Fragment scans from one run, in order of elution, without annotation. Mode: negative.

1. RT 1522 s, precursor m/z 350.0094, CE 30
{"peak_list": [[59.0138, 53], [61.9884, 16], [121.0298, 100], [127.0414, 14]]}

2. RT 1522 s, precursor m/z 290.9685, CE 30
{"peak_list": [[59.0139, 14], [61.9882, 100], [127.0013, 17], [141.0171, 8]]}

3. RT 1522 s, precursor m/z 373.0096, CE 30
{"peak_list": [[59.0138, 31], [61.9882, 100], [127.0011, 57], [141.0168, 43], [142.9442, 5], [143.9912, 33], [146.9654, 11]]}

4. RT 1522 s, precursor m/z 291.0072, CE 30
{"peak_list": [[59.0139, 15], [61.9883, 100], [127.0012, 20], [141.0170, 7], [184.9554, 6]]}

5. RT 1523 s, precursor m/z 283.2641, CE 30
{"peak_list": [[118.9694, 1], [119.9467, 1], [283.2642, 100]]}

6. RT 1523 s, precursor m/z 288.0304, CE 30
{"peak_list": [[59.0138, 100], [185.9617, 5], [203.9730, 12], [227.9734, 18], [228.9805, 4]]}

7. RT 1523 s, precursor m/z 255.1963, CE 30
{"peak_list": [[65.0250, 98], [100.9045, 100]]}

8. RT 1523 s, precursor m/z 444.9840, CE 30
{"peak_list": [[59.0140, 30], [78.2036, 22], [81.4513, 20], [97.4340, 19], [105.5656, 19], [116.9721, 100], [127.7459, 21], [131.5354, 22], [428.9028, 21]]}

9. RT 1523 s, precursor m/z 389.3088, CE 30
{"peak_list": [[59.0139, 100], [143.9913, 8]]}

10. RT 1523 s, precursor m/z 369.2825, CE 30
{"peak_list": [[59.0138, 63], [61.9882, 73], [97.0445, 31], [99.0092, 54], [141.0169, 67], [146.9663, 56], [369.2830, 100]]}

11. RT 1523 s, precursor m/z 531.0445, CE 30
{"peak_list": [[77.9078, 21], [97.9806, 23], [102.1025, 20], [112.8578, 20], [121.0298, 55], [141.0173, 49], [203.0320, 100], [222.0050, 22]]}

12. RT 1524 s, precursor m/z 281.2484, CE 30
{"peak_list": [[59.0137, 1], [116.9723, 9], [141.0166, 1], [281.2486, 100]]}

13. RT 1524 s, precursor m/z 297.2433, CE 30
{"peak_list": [[121.0296, 31], [297.2439, 100]]}

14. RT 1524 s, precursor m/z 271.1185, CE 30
{"peak_list": [[60.9220, 72], [70.0280, 84], [122.1132, 76], [133.0717, 90], [271.1175, 100]]}

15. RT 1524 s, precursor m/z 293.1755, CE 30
{"peak_list": [[54.9856, 16], [61.9884, 25], [126.9488, 18], [166.0620, 22], [193.1596, 100], [208.0730, 25], [236.0116, 18], [249.1878, 64], [293.1779, 58]]}

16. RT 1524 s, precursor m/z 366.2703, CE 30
{"peak_list": [[61.9883, 15], [119.9467, 63], [121.0292, 100], [141.0164, 14], [203.0325, 52], [283.2675, 12], [284.2692, 53], [292.8040, 10], [305.1620, 10], [327.9704, 11]]}

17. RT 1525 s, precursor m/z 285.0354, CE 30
{"peak_list": [[59.0137, 18], [74.9697, 4], [121.0294, 100], [141.0172, 5], [203.0326, 30]]}

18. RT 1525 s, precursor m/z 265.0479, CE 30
{"peak_list": [[121.0294, 100], [160.9546, 10], [169.9932, 10]]}

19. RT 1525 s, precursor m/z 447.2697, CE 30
{"peak_list": [[59.0138, 23], [118.9698, 25], [119.9473, 44], [141.0166, 42], [283.2622, 100], [365.2685, 69]]}

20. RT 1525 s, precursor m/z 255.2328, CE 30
{"peak_list": [[255.1619, 1], [255.2046, 3], [255.2329, 100], [255.3031, 1]]}

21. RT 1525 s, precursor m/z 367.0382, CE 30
{"peak_list": [[57.0626, 7], [121.0293, 100], [132.0580, 7], [141.0171, 11], [203.0325, 66], [308.9684, 8]]}

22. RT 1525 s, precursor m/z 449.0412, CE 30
{"peak_list": [[54.0450, 14], [121.0294, 49], [141.0170, 28], [203.0324, 100], [418.3301, 12]]}

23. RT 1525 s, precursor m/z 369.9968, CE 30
{"peak_list": [[59.0137, 100], [59.0724, 15], [61.9884, 54], [65.8872, 21], [83.9315, 17], [141.0165, 33], [206.0078, 25], [287.9961, 29], [318.2461, 17]]}

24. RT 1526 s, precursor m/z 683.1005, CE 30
{"peak_list": [[83.0427, 77], [165.1589, 82], [234.2930, 100], [278.9068, 78], [426.3936, 96]]}

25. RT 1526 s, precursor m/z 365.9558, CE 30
{"peak_list": [[55.0557, 4], [59.0138, 13], [61.9882, 10], [119.9465, 31], [283.2639, 100], [284.2683, 21]]}

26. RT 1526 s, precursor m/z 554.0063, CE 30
{"peak_list": [[61.9883, 34], [70.6487, 17], [77.7439, 17], [91.5795, 17], [143.9915, 100], [183.5529, 17], [233.5058, 24], [353.6036, 19], [439.1138, 25]]}

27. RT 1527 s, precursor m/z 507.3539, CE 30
{"peak_list": [[59.0138, 100], [64.9958, 21], [90.9932, 17], [178.9891, 21], [200.9758, 20], [317.0745, 22]]}

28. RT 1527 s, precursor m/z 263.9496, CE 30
{"peak_list": [[106.2736, 92], [136.3005, 89], [140.1750, 90], [223.6339, 95], [247.3861, 100]]}

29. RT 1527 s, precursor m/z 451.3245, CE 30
{"peak_list": [[50.9583, 10], [61.9883, 19], [121.0293, 100], [146.9666, 17], [151.8120, 9], [191.0163, 8], [206.0079, 12]]}

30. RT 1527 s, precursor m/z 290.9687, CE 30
{"peak_list": [[57.9453, 6], [59.0139, 13], [61.9883, 100], [127.0017, 19], [141.0172, 12], [259.0045, 7]]}

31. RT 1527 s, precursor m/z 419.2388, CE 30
{"peak_list": [[141.0172, 92], [255.2320, 100], [285.0692, 45], [325.0157, 47], [337.2360, 82], [373.6890, 48]]}

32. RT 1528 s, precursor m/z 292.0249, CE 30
{"peak_list": [[59.0137, 58], [61.9884, 100], [193.1593, 40], [248.2020, 75]]}

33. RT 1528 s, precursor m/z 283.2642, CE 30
{"peak_list": [[118.9693, 1], [283.2642, 100]]}

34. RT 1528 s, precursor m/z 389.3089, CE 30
{"peak_list": [[59.0139, 100], [61.9883, 3], [143.9913, 8]]}

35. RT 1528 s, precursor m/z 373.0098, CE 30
{"peak_list": [[61.9882, 100], [87.0615, 18], [100.0834, 18], [127.0018, 54], [141.0168, 48], [143.9917, 27], [233.2505, 17]]}

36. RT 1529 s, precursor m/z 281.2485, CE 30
{"peak_list": [[116.9723, 8], [281.2486, 100]]}

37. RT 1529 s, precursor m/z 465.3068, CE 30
{"peak_list": [[57.9907, 16], [59.0139, 100], [59.8901, 16], [405.2877, 52]]}

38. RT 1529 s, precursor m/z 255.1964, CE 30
{"peak_list": [[206.9209, 87], [211.1345, 100]]}

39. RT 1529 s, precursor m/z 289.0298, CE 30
{"peak_list": [[57.9184, 3], [59.0138, 100], [60.0172, 10], [61.9882, 5], [186.9641, 5], [204.9748, 9], [228.9755, 13]]}

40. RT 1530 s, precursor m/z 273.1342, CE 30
{"peak_list": [[55.4913, 60], [57.7321, 62], [58.7747, 50], [77.0582, 53], [273.1364, 100]]}

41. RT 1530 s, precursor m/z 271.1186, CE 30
{"peak_list": [[77.4195, 79], [119.2616, 75], [137.8942, 68], [147.3723, 64], [271.1205, 100]]}

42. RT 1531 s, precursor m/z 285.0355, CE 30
{"peak_list": [[59.0137, 18], [63.9656, 5], [121.0294, 100], [141.0165, 7], [203.0325, 33], [213.9469, 4]]}

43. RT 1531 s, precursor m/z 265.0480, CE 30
{"peak_list": [[55.0923, 8], [61.8774, 9], [63.9836, 8], [96.5726, 8], [121.0294, 100]]}

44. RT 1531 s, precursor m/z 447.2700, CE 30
{"peak_list": [[59.0137, 28], [69.9581, 23], [118.9697, 55], [119.9474, 64], [141.0174, 51], [283.2650, 100], [365.2668, 89]]}

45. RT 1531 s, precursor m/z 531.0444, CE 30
{"peak_list": [[91.0832, 17], [121.0295, 39], [141.0169, 31], [203.0323, 100]]}

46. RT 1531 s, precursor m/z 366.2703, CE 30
{"peak_list": [[59.0139, 17], [119.9467, 55], [121.0295, 100], [141.0166, 12], [203.0334, 40], [284.2676, 44]]}

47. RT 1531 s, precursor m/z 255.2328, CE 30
{"peak_list": [[255.1614, 1], [255.2039, 3], [255.2328, 100], [255.2870, 1], [255.3039, 1]]}

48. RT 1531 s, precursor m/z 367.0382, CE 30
{"peak_list": [[59.0139, 11], [121.0294, 100], [141.0166, 13], [203.0325, 52], [284.2659, 11], [308.9674, 9]]}

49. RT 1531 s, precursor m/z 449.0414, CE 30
{"peak_list": [[102.1376, 16], [121.0295, 60], [141.0172, 23], [203.0328, 100]]}

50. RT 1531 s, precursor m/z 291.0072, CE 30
{"peak_list": [[59.0139, 13], [61.9882, 100], [127.0014, 14], [141.0158, 7], [233.1981, 5]]}

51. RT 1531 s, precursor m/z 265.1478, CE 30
{"peak_list": [[66.8418, 8], [75.0458, 9], [107.6750, 8], [115.1904, 8], [121.0294, 100], [265.1487, 36]]}

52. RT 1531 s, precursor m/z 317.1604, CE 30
{"peak_list": [[59.0139, 100], [125.0299, 21], [146.9659, 36], [170.1111, 21], [191.9848, 30], [234.9768, 30], [235.9747, 40], [251.0118, 29]]}

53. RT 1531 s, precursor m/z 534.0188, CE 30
{"peak_list": [[67.9707, 69], [143.9925, 79], [180.8665, 63], [206.0067, 100], [409.2981, 61]]}

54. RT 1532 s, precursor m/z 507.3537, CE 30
{"peak_list": [[59.0139, 100], [104.0247, 27], [127.8338, 22], [178.9878, 24], [218.7976, 23], [447.3308, 29]]}

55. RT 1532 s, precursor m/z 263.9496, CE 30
{"peak_list": [[57.4163, 82], [96.9527, 92], [152.9937, 100], [153.4522, 92]]}

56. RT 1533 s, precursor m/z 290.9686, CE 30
{"peak_list": [[59.0138, 13], [61.9883, 100], [85.0594, 6], [127.0014, 17], [141.0174, 8]]}

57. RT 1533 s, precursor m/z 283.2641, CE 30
{"peak_list": [[118.9694, 1], [283.2642, 100]]}

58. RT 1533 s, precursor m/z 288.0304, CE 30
{"peak_list": [[59.0138, 100], [185.9621, 4], [203.9731, 11], [227.9731, 15], [228.9805, 4]]}

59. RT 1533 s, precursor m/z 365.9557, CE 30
{"peak_list": [[52.9910, 5], [59.0140, 8], [61.9884, 5], [119.9468, 25], [130.8426, 4], [137.8491, 5], [283.2643, 100], [284.2657, 22], [305.9845, 5]]}

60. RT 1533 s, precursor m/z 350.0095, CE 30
{"peak_list": [[59.0138, 42], [84.3245, 19], [116.2017, 19], [121.0295, 100], [236.6446, 18], [263.4299, 18], [286.3039, 19]]}

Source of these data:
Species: Caenorhabditis elegans
Mass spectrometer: Thermo Orbitrap ID-X Tribrid
Medium: NGM plates with OP50, 51 mM NaCl
Genotype: osm-8(dr170) mutant
Method: negative mode lipidomics, C18
Time: day 1 adult
Material: whole worms (day 1 adults)
Sample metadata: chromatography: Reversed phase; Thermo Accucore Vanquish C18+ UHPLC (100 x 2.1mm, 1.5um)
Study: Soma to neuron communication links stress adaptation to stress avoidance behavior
